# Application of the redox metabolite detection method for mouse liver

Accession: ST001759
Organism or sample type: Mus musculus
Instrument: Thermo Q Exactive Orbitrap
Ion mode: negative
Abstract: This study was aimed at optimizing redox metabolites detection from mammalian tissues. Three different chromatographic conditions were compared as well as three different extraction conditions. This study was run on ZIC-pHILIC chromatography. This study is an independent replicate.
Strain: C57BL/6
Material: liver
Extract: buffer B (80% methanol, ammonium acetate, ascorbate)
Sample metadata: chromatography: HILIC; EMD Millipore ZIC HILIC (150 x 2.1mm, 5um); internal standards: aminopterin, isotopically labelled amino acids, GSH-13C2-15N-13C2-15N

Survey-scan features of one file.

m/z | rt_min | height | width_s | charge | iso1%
135.971 | 10.21 | 6.3e5 | 22 | 1 | 3
164.057 | 10.21 | 3.2e5 | 20 | - | -
76.970 | 10.25 | 2.5e5 | 68 | - | -
90.971 | 10.28 | 2.3e5 | 159 | - | -
91.022 | 10.32 | 8.2e5 | 37 | - | -
172.958 | 10.32 | 6.3e5 | 24 | - | -
154.948 | 10.32 | 1.9e5 | 22 | - | -
124.007 | 10.32 | 1.9e5 | 13 | - | -
222.915 | 10.32 | 1.5e5 | 22 | - | -
347.040 | 10.39 | 8.8e5 | 13 | 1 | 11
369.022 | 10.39 | 1.5e5 | 12 | 1 | 14
105.019 | 10.43 | 4.2e5 | 11 | - | -
193.036 | 10.46 | 2.2e6 | 20 | 1 | 6
140.012 | 10.57 | 2.9e5 | 13 | - | -
322.045 | 10.57 | 2.4e5 | 12 | 1 | 10
133.014 | 10.61 | 1.0e7 | 15 | 1 | 4
115.004 | 10.61 | 1.1e6 | 15 | 1 | 5
143.108 | 10.61 | 6.7e5 | 191 | - | -
105.019 | 10.61 | 6.2e5 | 15 | 1 | 5
115.076 | 10.61 | 3.4e5 | 18 | - | -
259.022 | 10.65 | 8.2e5 | 20 | 1 | 9
355.089 | 10.65 | 1.5e5 | 14 | 1 | 14
96.970 | 10.68 | 1.5e6 | 20 | - | -
333.060 | 10.68 | 2.2e5 | 13 | 1 | 9
216.929 | 10.68 | 1.8e5 | 18 | - | -
91.022 | 10.72 | 8.5e5 | 13 | - | -
75.009 | 10.76 | 2.0e5 | 20 | - | -
105.019 | 10.79 | 5.7e5 | 9 | - | -
228.997 | 10.83 | 2.5e5 | 20 | 1 | 7
289.033 | 10.85 | 1.0e6 | 14 | 1 | 8
394.966 | 10.85 | 7.9e5 | 4 | 1 | 16
135.030 | 10.87 | 7.4e6 | 18 | 1 | 5
207.015 | 10.87 | 1.6e6 | 15 | 1 | 7
423.023 | 10.87 | 3.7e5 | 9 | 1 | 12
179.056 | 10.87 | 3.2e5 | 18 | 1 | 7
89.024 | 10.90 | 4.4e5 | 11 | 1 | 5
121.030 | 10.90 | 3.2e5 | 61 | - | -
445.054 | 10.90 | 2.6e5 | 12 | 1 | 11
135.971 | 10.94 | 5.6e5 | 24 | - | -
282.020 | 10.96 | 2.3e5 | 14 | 2 | 26
505.989 | 10.96 | 1.8e5 | 20 | - | -
565.049 | 10.98 | 1.3e6 | 13 | 1 | 17
176.020 | 10.98 | 2.3e5 | 13 | - | -
104.035 | 10.98 | 1.6e5 | 15 | - | -
91.022 | 11.01 | 7.8e5 | 18 | - | -
115.076 | 11.01 | 3.3e5 | 24 | - | -
587.031 | 11.01 | 1.6e5 | 14 | 1 | 17
89.024 | 11.05 | 4.3e5 | 7 | - | -
558.066 | 11.12 | 1.8e5 | 31 | - | -
362.051 | 11.16 | 2.0e6 | 13 | 1 | 10
384.033 | 11.16 | 2.5e5 | 12 | - | -
180.522 | 11.16 | 1.4e5 | 13 | 2 | 16
96.970 | 11.19 | 5.7e5 | 11 | - | -
309.507 | 11.19 | 1.3e5 | 14 | - | -
742.072 | 11.23 | 2.1e5 | 18 | 1 | 24
259.022 | 11.27 | 1.4e6 | 13 | 1 | 7
135.971 | 11.27 | 5.4e5 | 22 | - | -
118.999 | 11.27 | 1.4e5 | 11 | - | -
94.981 | 11.30 | 2.3e6 | 120 | - | -
425.081 | 11.32 | 1.4e5 | 12 | 1 | 16
91.022 | 11.38 | 7.9e5 | 33 | - | -
89.024 | 11.38 | 4.1e5 | 35 | 1 | 5
371.539 | 11.38 | 1.5e5 | 13 | 2 | 24
121.030 | 11.41 | 3.3e5 | 18 | - | -
115.076 | 11.41 | 3.0e5 | 13 | - | -
228.932 | 11.60 | 1.4e5 | 25 | - | -
135.971 | 11.67 | 5.5e5 | 11 | - | -
88.988 | 11.67 | 1.7e5 | 18 | - | -
254.982 | 11.69 | 2.0e5 | 20 | 1 | 7
288.950 | 11.71 | 1.4e5 | 12 | - | -
89.025 | 11.74 | 3.7e5 | 15 | - | -
611.147 | 11.81 | 4.2e6 | 12 | 1 | 24
305.069 | 11.81 | 1.6e6 | 12 | 2 | 23
351.057 | 11.81 | 7.5e5 | 9 | 1 | 14
633.129 | 11.81 | 6.5e5 | 12 | 1 | 22
655.112 | 11.81 | 2.3e5 | 14 | 1 | 26
306.067 | 11.81 | 1.3e5 | 11 | 2 | 20
96.960 | 11.85 | 4.9e5 | 15 | - | -
191.020 | 11.89 | 2.0e5 | 31 | - | -
118.942 | 11.92 | 2.0e5 | 20 | - | -
135.971 | 11.96 | 5.7e5 | 18 | - | -
89.024 | 12.03 | 3.8e5 | 13 | - | -
90.971 | 12.11 | 2.2e5 | 18 | - | -
197.987 | 12.18 | 5.3e5 | 31 | 1 | 7
121.030 | 12.22 | 3.1e5 | 18 | - | -
89.024 | 12.33 | 3.8e5 | 13 | - | -
115.076 | 12.44 | 3.6e5 | 11 | - | -
89.024 | 12.54 | 3.9e5 | 13 | - | -
91.022 | 12.58 | 8.3e5 | 26 | - | -
115.076 | 12.58 | 3.3e5 | 24 | - | -
156.943 | 12.58 | 2.4e5 | 57 | - | -
135.971 | 12.62 | 4.8e5 | 28 | - | -
162.960 | 12.62 | 1.6e5 | 37 | - | -
135.971 | 12.76 | 4.7e5 | 9 | - | -
91.022 | 12.84 | 8.0e5 | 11 | - | -
89.024 | 12.87 | 3.8e5 | 15 | - | -
131.083 | 12.87 | 3.2e5 | 15 | - | -
394.966 | 12.87 | 2.7e5 | 13 | 1 | 14
135.971 | 12.91 | 4.6e5 | 11 | - | -
162.960 | 12.91 | 1.5e5 | 9 | - | -
115.076 | 12.98 | 3.2e5 | 7 | - | -
121.030 | 13.02 | 3.1e5 | 31 | - | -
162.960 | 13.02 | 1.6e5 | 20 | - | -
94.981 | 13.09 | 2.0e6 | 20 | - | -
172.958 | 13.09 | 6.6e5 | 184 | - | -
135.971 | 13.09 | 5.0e5 | 13 | - | -
76.970 | 13.09 | 2.1e5 | 66 | - | -
154.948 | 13.09 | 2.0e5 | 81 | - | -
91.022 | 13.16 | 7.5e5 | 13 | - | -
156.943 | 13.16 | 2.7e5 | 24 | - | -
90.971 | 13.16 | 2.6e5 | 33 | - | -
222.915 | 13.20 | 2.3e5 | 450 | - | -
154.948 | 13.27 | 2.1e5 | 103 | - | -
89.025 | 13.31 | 4.0e5 | 15 | - | -
94.981 | 13.35 | 2.0e6 | 11 | - | -
121.030 | 13.35 | 2.9e5 | 13 | - | -
100.986 | 13.35 | 2.0e5 | 24 | - | -
76.970 | 13.35 | 1.8e5 | 13 | - | -
91.022 | 13.42 | 8.1e5 | 18 | - | -
135.971 | 13.49 | 4.4e5 | 11 | - | -
121.030 | 13.49 | 2.7e5 | 11 | - | -
101.061 | 13.49 | 1.5e5 | 158 | - | -
135.030 | 13.64 | 2.0e5 | 28 | - | -
135.971 | 13.68 | 4.8e5 | 11 | - | -
89.024 | 13.79 | 3.8e5 | 15 | - | -
156.943 | 13.79 | 2.6e5 | 136 | - | -
115.077 | 13.82 | 3.1e5 | 81 | - | -
90.971 | 13.82 | 2.5e5 | 43 | - | -
91.022 | 13.86 | 8.1e5 | 22 | - | -
135.971 | 13.86 | 4.7e5 | 17 | - | -
162.960 | 13.86 | 1.6e5 | 42 | - | -
124.007 | 13.86 | 1.3e5 | 20 | - | -
89.024 | 14.05 | 3.4e5 | 8 | - | -
135.971 | 14.08 | 4.3e5 | 8 | - | -
145.098 | 14.10 | 6.0e5 | 25 | 1 | 7
121.030 | 14.18 | 3.4e5 | 37 | - | -
117.019 | 14.18 | 1.5e5 | 102 | - | -
135.971 | 14.31 | 5.0e5 | 21 | - | -
394.966 | 14.33 | 2.9e5 | 8 | 1 | 16
162.960 | 14.38 | 1.6e5 | 27 | - | -
100.986 | 14.46 | 2.0e5 | 57 | - | -
140.978 | 14.48 | 1.4e5 | 386 | - | -
91.022 | 14.53 | 8.1e5 | 39 | - | -
135.971 | 14.66 | 4.6e5 | 9 | - | -
162.960 | 14.71 | 1.7e5 | 14 | - | -
89.024 | 14.76 | 3.6e5 | 8 | - | -
90.971 | 14.83 | 2.5e5 | 45 | - | -
162.960 | 14.86 | 1.7e5 | 21 | - | -
80.965 | 14.86 | 1.4e5 | 41 | - | -
124.007 | 14.96 | 3.7e5 | 5 | - | -
323.079 | 14.96 | 1.8e5 | 3 | - | -
279.053 | 14.96 | 1.4e5 | 2 | - | -
135.030 | 15.04 | 1.6e6 | 14 | 1 | 5
197.987 | 15.04 | 9.5e5 | 11 | 1 | 8
135.971 | 15.04 | 8.7e5 | 33 | 1 | 2
195.051 | 15.04 | 5.5e5 | 9 | 1 | 7
175.025 | 15.04 | 3.9e5 | 14 | - | -
121.030 | 15.04 | 2.8e5 | 11 | - | -
153.997 | 15.04 | 2.5e5 | 11 | - | -
185.009 | 15.04 | 2.2e5 | 14 | 1 | 8
394.966 | 15.05 | 7.2e5 | 4 | 1 | 17
286.060 | 15.05 | 3.8e5 | 4 | 1 | 9
503.055 | 15.05 | 1.6e5 | 3 | 1 | 23
346.056 | 15.05 | 1.4e5 | 3 | 1 | 10
100.986 | 15.06 | 1.9e5 | 39 | - | -
115.076 | 15.24 | 3.0e5 | 41 | - | -
135.030 | 15.29 | 1.3e6 | 8 | - | -
124.007 | 15.29 | 3.0e5 | 12 | - | -
286.060 | 15.29 | 2.8e5 | 7 | - | -
90.971 | 15.31 | 2.6e5 | 44 | - | -
89.024 | 15.39 | 3.9e5 | 17 | 1 | 4
162.960 | 15.44 | 1.6e5 | 24 | - | -
135.971 | 15.49 | 5.9e5 | 12 | - | -
124.007 | 15.49 | 2.1e5 | 11 | - | -
135.030 | 15.51 | 1.1e6 | 14 | - | -
89.024 | 15.51 | 3.6e5 | 5 | - | -
286.060 | 15.51 | 2.7e5 | 3 | - | -
162.960 | 15.56 | 1.5e5 | 8 | - | -
89.024 | 15.59 | 3.3e5 | 6 | - | -
135.971 | 15.71 | 5.1e5 | 9 | - | -
135.030 | 15.71 | 5.1e5 | 21 | - | -
94.993 | 15.71 | 1.6e5 | 128 | - | -
121.030 | 15.74 | 2.5e5 | 6 | - | -
162.960 | 15.76 | 1.4e5 | 15 | - | -
154.948 | 15.81 | 1.4e5 | 143 | - | -
115.076 | 15.86 | 3.0e5 | 33 | - | -
156.943 | 15.86 | 2.4e5 | 98 | - | -
94.993 | 15.86 | 1.7e5 | 6 | - | -
121.030 | 15.94 | 2.7e5 | 18 | - | -
91.022 | 15.99 | 7.8e5 | 69 | - | -
89.024 | 16.02 | 3.6e5 | 17 | - | -
90.971 | 16.07 | 2.3e5 | 29 | - | -
94.981 | 16.12 | 1.6e6 | 23 | - | -
135.971 | 16.14 | 3.8e5 | 14 | - | -
121.030 | 16.14 | 2.6e5 | 8 | - | -
94.993 | 16.14 | 1.9e5 | 17 | - | -
162.960 | 16.14 | 1.5e5 | 21 | - | -
89.024 | 16.29 | 3.9e5 | 12 | - | -
162.960 | 16.29 | 1.5e5 | 27 | - | -
135.971 | 16.44 | 3.8e5 | 18 | 1 | 3
